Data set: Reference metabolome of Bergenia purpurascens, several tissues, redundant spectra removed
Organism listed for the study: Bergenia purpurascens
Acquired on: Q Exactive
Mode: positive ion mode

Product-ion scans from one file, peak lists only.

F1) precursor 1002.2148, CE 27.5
271.0237	7
299.0184	21
316.0212	12
331.0445	100

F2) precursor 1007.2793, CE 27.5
214.9539	5
232.9643	6
240.9694	6
256.9646	3
258.9803	17
270.9802	3
274.9750	3
276.9904	4
282.9799	4
284.9958	8
300.9906	4
303.0063	6
312.9904	3
316.9859	4
327.0064	7
330.1072	5
334.9958	8
345.0172	5
371.0327	4
405.0384	6
423.0490	3
447.0489	23
465.0593	4
473.0648	11
491.0749	4
517.0908	4
535.1020	3
697.1536	100
1007.2802	4

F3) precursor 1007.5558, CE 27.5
79.0533	3
85.0274	5
91.0531	4
97.0270	5
347.0948	6
405.1375	9
465.2093	9
535.2879	7
627.2618	15
697.3405	12
759.4266	4
909.4802	4
921.4809	100
989.5422	15
1007.5530	52

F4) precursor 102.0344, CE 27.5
56.9657	100
60.9586	13
70.0134	10
79.0186	43
88.0238	17

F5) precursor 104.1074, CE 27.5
58.0660	4
59.0739	1
60.0816	37
104.1074	100

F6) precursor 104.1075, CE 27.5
58.0660	3
60.0816	34
104.1074	100

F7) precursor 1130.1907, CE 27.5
187.0391	4
203.0338	3
213.0182	3
215.0340	4
231.0288	18
241.0131	3
259.0239	31
275.0186	4
277.0343	100
303.0135	38
321.0239	5
465.0667	7
785.0831	3

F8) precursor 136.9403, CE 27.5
90.9381	37
91.0546	100
124.9368	38

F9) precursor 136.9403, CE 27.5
90.9381	37
91.0546	100
124.9368	38

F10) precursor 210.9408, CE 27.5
65.0432	13
110.9768	15
120.9456	27
145.9899	19
210.9405	100

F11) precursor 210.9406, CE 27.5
69.0344	19
83.0498	19
85.0293	12
94.9301	30
95.0497	17
97.0287	19
98.9754	25
111.0450	18
119.0182	12
120.9460	19
128.9865	16
129.0553	12
147.0648	12
210.9410	100

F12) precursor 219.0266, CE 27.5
69.3739	52
93.1270	15
121.1648	15
123.2088	15
123.6228	17
219.0267	100

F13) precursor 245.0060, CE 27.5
100.1126	51
199.1078	100
245.0067	97

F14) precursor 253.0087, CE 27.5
96.9281	7
225.9388	1
242.2920	1
253.0085	100

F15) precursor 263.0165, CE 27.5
119.0194	9
143.0194	12
161.0300	21
173.0298	8
263.0167	100

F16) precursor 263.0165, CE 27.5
55.2965	5
58.4368	5
59.2850	5
62.5468	5
70.2427	16
82.4563	5
89.8383	6
161.0300	6
189.2584	6
263.0166	100

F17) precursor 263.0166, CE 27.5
51.8107	11
70.5778	19
70.5810	15
235.9993	14
241.3924	13
263.0163	100

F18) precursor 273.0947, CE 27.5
56.9657	2
84.0814	1
93.0534	1
98.9758	6
109.0278	1
110.0604	1
111.0637	1
116.9862	3
134.9966	1
153.0185	5
219.0190	1
232.9653	1
237.0289	1
273.0944	100

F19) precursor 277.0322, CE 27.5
119.0513	10
154.9719	10
224.8025	8
259.0257	17
277.0325	100

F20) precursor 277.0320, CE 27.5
52.1744	8
53.8745	9
69.7921	38
72.1470	12
99.7045	10
111.8447	11
145.4645	11
224.6758	12
277.0321	100

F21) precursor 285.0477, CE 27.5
98.9758	5
119.0192	5
177.0095	4
178.0104	9
219.0200	5
220.0211	17
221.0175	4
244.0212	9
261.0303	17
262.0318	100
263.0284	23

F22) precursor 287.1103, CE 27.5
56.9655	1
98.9758	1
110.0715	1
143.0190	1
163.1226	1
201.0376	1
287.1100	100

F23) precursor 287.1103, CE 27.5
98.9759	1
125.0575	1
287.1100	100

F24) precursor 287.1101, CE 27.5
69.6356	1
287.1100	100

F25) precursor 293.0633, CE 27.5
77.9194	1
84.9203	2
158.1993	1
161.9950	3
195.2059	2
247.0419	2
293.0632	100

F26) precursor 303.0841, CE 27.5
98.9762	21
123.0551	29
141.0659	100
146.1470	20

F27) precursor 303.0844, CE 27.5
71.0502	11
98.9760	47
107.0496	28
116.9871	14
134.1063	12
158.9969	20
303.0844	100

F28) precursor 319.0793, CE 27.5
52.4839	3
67.5383	3
69.5577	12
72.6973	3
88.0216	4
102.5477	3
138.2173	3
201.7293	3
214.4938	3
215.7402	3
252.9299	4
319.0757	100

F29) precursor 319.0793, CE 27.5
56.9658	50
69.9448	64
69.9481	86
85.0291	77
97.0290	50
98.9760	87
109.0294	50
157.0477	100

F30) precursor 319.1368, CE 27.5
56.9655	1
85.0293	1
98.9759	2
109.0288	1
116.9866	1
141.0548	2
174.9689	1
258.9975	1
319.1365	100
